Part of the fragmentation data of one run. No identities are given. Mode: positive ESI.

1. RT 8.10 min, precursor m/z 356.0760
118.078 3
123.044 1
159.080 1
161.059 1
161.096 15
176.119 4
177.091 6
206.044 1
249.184 14
310.069 2
310.105 1
312.086 1
352.835 1
356.075 100

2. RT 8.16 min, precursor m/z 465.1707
136.062 100
176.071 9
188.071 11
208.060 8
222.076 15
234.076 6
252.087 3

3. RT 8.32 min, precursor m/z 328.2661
71.011 4
75.026 82
93.037 4
98.984 100
117.073 9
135.044 5
137.060 17
150.068 36
162.068 20
254.082 28
282.075 25
286.220 6
297.076 16
300.087 27

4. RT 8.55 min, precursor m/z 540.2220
123.044 2
137.060 23
151.039 2
151.076 5
161.060 8
162.054 13
163.075 9
175.075 10
176.071 3
177.055 3
177.091 2
179.071 2
189.091 3
208.060 100
209.064 6
222.077 3
224.092 6
267.102 8
281.115 9
282.121 2
299.127 53
300.131 8
325.140 5

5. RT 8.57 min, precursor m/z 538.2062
55.948 3
56.960 3
137.060 15
149.045 6
151.076 4
153.018 4
161.060 4
163.074 4
176.070 5
219.101 5
222.075 54
239.108 4
267.101 8
281.051 5
281.116 26
299.127 100
300.132 4
323.158 4

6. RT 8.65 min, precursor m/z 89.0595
61.028 39
70.065 67
72.045 100
72.081 16
89.059 11

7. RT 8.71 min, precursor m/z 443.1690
123.044 10
137.060 8
147.044 6
148.047 4
149.059 5
161.060 6
167.070 25
190.086 100
191.090 21
197.080 40
209.081 9
235.083 63
236.087 9
249.112 5
272.063 19
291.085 6
410.923 5

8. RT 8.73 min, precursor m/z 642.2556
61.046 2
71.013 2
115.937 3
123.044 3
134.145 3
137.060 23
138.063 4
149.060 2
153.054 3
161.059 5
163.038 6
167.070 29
168.074 5
176.070 35
182.911 3
188.070 98
189.074 4
189.090 4
194.082 5
206.081 10
208.060 13
210.059 3
218.789 3
222.076 78
234.076 100
235.081 11
252.085 30
309.112 5
327.123 17
359.148 14

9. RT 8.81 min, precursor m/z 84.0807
56.050 63
84.081 100

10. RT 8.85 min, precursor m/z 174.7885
58.065 100
69.070 48
83.049 32
119.085 32
132.081 33
133.064 34
133.101 39
137.835 29

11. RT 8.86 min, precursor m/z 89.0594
61.028 29
63.924 15
70.065 71
72.044 100
89.060 19

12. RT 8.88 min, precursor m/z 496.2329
60.915 4
123.043 5
125.059 5
137.060 22
141.958 5
151.039 100
152.042 12
153.018 40
153.054 7
232.224 6
235.084 10
271.096 7
304.192 6
326.793 5
360.010 6
422.952 6
471.205 8
487.063 6
496.236 7

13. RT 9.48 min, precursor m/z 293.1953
101.059 20
115.039 20
129.018 15
157.049 100
168.078 2
271.966 2

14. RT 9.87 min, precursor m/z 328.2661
71.024 3
75.026 100
89.042 4
98.984 79
117.074 6
121.015 3
123.044 9
136.837 4
137.060 28
147.044 6
151.039 5
165.054 6
177.054 43
185.079 4
261.181 4
265.997 4
286.220 9
286.837 5
288.091 5
304.230 5

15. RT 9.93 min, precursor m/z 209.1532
55.018 21
59.049 41
81.070 23
84.960 55
93.070 26
95.085 20
103.054 17
106.041 15
107.085 49
109.065 16
109.101 18
121.065 43
121.101 50
123.080 18
131.049 20
131.085 14
133.101 100
135.080 41
137.096 75
145.028 20
145.101 13
147.117 22
149.060 59
149.096 27
149.132 44
151.112 84
163.148 20
165.127 93
167.070 16
173.132 26
177.054 82
181.086 25
191.070 42
191.142 86
194.021 18
209.151 53

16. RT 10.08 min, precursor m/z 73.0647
55.160 10
73.065 100

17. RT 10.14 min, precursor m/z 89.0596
53.948 17
70.065 45
72.044 100
72.081 23

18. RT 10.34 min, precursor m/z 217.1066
50.992 3
55.054 4
59.997 3
69.070 14
81.070 7
83.049 21
86.002 3
89.059 3
93.069 5
95.086 6
101.060 4
103.948 4
105.070 7
109.101 4
111.044 48
111.117 4
119.085 3
121.101 5
131.085 5
133.101 3
145.100 3
155.070 100
157.101 14
161.096 5
163.147 4
171.116 7
173.080 76
199.095 4
199.149 5
217.105 90

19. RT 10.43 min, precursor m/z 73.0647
55.946 15
73.064 100

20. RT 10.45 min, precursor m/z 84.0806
56.050 100
84.080 41

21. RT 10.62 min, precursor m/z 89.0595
65.998 14
70.065 70
72.044 100
72.080 27

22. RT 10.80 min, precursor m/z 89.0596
70.065 97
72.044 100
72.080 42
79.963 36

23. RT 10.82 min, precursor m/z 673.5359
75.026 100
89.042 3
93.036 4
117.073 28
152.020 2
194.207 2
286.219 24
304.230 8
328.264 5
381.875 2
470.999 2
570.348 3

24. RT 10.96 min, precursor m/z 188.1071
57.070 4
69.045 100
75.026 36
77.022 5
84.044 5
95.032 4
105.953 17
106.904 9
123.964 6
143.976 4
145.059 31
147.931 9
153.091 5
173.084 16
188.107 23

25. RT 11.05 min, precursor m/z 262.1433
69.954 3
75.026 56
93.036 3
121.100 3
161.096 20
191.034 7
218.992 3
221.117 7
237.782 3
239.037 4
258.152 6
262.143 100

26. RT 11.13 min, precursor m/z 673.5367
75.026 100
93.037 7
117.073 40
286.220 20
304.230 11
328.267 12

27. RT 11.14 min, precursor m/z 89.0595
61.029 13
70.065 100
72.044 91
72.080 19

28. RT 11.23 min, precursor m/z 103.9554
52.072 60
60.044 82
60.081 100
64.065 60

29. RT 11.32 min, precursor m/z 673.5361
75.026 100
93.036 4
117.073 32
286.219 24
304.230 10
328.265 9

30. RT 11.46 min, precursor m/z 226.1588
80.037 1
98.961 2
99.969 22
114.956 8
115.964 3
117.980 10
125.972 2
139.988 3
140.047 4
143.959 17
155.070 6
167.070 2
181.049 8
186.221 12
226.159 100

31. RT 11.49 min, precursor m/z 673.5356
75.026 100
89.042 4
93.036 7
117.073 34
149.044 2
286.219 19
304.229 10
328.266 10

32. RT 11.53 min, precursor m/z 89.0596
66.974 20
70.065 83
72.044 100

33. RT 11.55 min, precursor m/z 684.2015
73.047 100
75.026 3
91.057 9
105.073 2
149.045 62
167.055 7
207.032 4
209.011 13
210.992 3
221.084 71
222.084 6
223.063 8
225.043 41
226.045 2
227.022 13
239.095 17
268.978 15
281.051 26
282.053 2
285.009 27
299.061 12
324.985 11
326.967 2
341.017 88
342.018 13
342.995 4
344.977 2
355.069 29
356.069 5
359.027 50
360.028 7
400.983 4
418.999 2
429.092 3

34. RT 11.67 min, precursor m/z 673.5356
75.026 100
89.042 3
93.037 7
117.073 33
286.219 21
304.230 9
328.266 10

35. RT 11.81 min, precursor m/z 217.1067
69.070 6
80.011 4
83.049 9
95.085 4
96.058 4
111.044 37
155.070 55
160.860 4
164.851 4
173.080 46
217.105 100

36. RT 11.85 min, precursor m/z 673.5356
75.026 100
76.025 2
89.042 3
93.037 7
117.073 31
286.219 22
304.230 9
328.266 10

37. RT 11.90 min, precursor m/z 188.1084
69.045 100
72.003 5
75.026 41
76.025 5
76.029 5
105.954 8
106.904 19
145.059 31
147.931 8
173.084 10
188.107 19

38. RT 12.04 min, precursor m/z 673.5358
75.026 100
89.042 3
93.037 5
117.073 31
286.219 21
304.230 8
328.266 9

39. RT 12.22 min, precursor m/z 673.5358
75.026 100
89.041 4
93.037 6
117.073 31
286.219 18
304.230 10
328.265 8

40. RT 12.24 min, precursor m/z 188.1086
65.933 5
69.045 100
75.026 48
77.937 6
105.954 7
106.904 6
145.059 39
147.932 11
153.863 5
173.084 6
181.197 6
185.017 6
188.108 10

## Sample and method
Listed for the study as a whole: Aspergillaceae sp., Meruliaceae sp.
Mass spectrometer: Q Exactive Plus
Sample: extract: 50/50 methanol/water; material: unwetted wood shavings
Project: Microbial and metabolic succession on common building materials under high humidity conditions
